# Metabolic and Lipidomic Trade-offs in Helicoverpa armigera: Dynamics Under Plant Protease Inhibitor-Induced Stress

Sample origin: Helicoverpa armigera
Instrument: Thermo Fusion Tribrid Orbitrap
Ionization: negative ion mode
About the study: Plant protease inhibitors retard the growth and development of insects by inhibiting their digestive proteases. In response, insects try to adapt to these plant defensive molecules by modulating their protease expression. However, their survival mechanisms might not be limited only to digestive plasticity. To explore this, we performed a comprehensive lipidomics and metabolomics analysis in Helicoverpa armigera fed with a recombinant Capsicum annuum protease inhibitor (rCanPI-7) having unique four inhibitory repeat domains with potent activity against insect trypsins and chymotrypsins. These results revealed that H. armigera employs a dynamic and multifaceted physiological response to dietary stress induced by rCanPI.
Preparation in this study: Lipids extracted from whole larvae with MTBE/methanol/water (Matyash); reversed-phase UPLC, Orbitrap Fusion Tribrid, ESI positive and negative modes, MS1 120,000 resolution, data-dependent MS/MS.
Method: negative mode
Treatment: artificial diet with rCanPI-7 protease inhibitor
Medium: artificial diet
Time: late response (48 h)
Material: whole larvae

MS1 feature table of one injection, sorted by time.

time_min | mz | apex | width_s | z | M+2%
6.53 | 708.8274 | 1.8e4 | 42 | - | -
6.53 | 502.8496 | 1.8e4 | 51 | - | -
6.53 | 439.8884 | 1.7e4 | 93 | - | -
6.53 | 240.9287 | 1.7e4 | 77 | - | -
6.53 | 850.8193 | 1.5e4 | 33 | - | -
6.53 | 507.8759 | 1.4e4 | 163 | - | -
6.53 | 662.8292 | 1.4e4 | 40 | - | -
6.53 | 587.3599 | 1.2e4 | 8 | - | -
6.53 | 787.4956 | 1.2e4 | 21 | - | -
6.56 | 525.2893 | 9.6e4 | 30 | 1 | -
6.56 | 374.9065 | 9.1e4 | 104 | - | -
6.56 | 306.9191 | 8.7e4 | 106 | - | -
6.56 | 874.5455 | 7.9e4 | 21 | 1 | 16
6.56 | 859.5540 | 5.2e4 | 36 | - | -
6.56 | 469.9129 | 2.6e4 | 63 | - | -
6.56 | 740.8468 | 2.1e4 | 42 | - | -
6.56 | 364.8776 | 1.4e4 | 51 | - | -
6.56 | 506.8614 | 1.2e4 | 58 | - | -
6.56 | 511.8848 | 1.1e4 | 56 | - | -
6.56 | 730.8164 | 9.8e3 | 31 | - | -
6.56 | 527.8714 | 9.7e3 | 43 | - | -
6.58 | 512.8782 | 3.5e4 | 70 | - | -
6.58 | 580.8657 | 3.4e4 | 67 | - | -
6.58 | 368.3169 | 2.3e4 | 14 | - | -
6.58 | 776.8149 | 1.6e4 | 15 | - | -
6.58 | 566.9032 | 1.5e4 | 154 | - | -
6.58 | 942.5330 | 1.3e4 | 21 | 1 | -
6.58 | 443.8974 | 1.2e4 | 52 | - | -
6.58 | 298.8873 | 1.0e4 | 70 | 3 | -
6.58 | 435.8939 | 1.0e4 | 51 | - | -
6.58 | 372.3120 | 9.4e3 | 14 | - | -
6.61 | 701.3513 | 7.7e4 | 14 | 1 | -
6.61 | 792.8603 | 3.9e4 | 40 | - | -
6.61 | 604.3640 | 3.8e4 | 14 | 1 | -
6.61 | 669.2810 | 2.7e4 | 12 | 1 | -
6.61 | 786.4933 | 2.6e4 | 22 | - | -
6.61 | 541.3683 | 2.5e4 | 14 | 1 | -
6.61 | 401.9254 | 2.5e4 | 52 | - | -
6.61 | 860.8477 | 2.0e4 | 36 | - | -
6.61 | 605.8881 | 1.9e4 | 42 | - | -
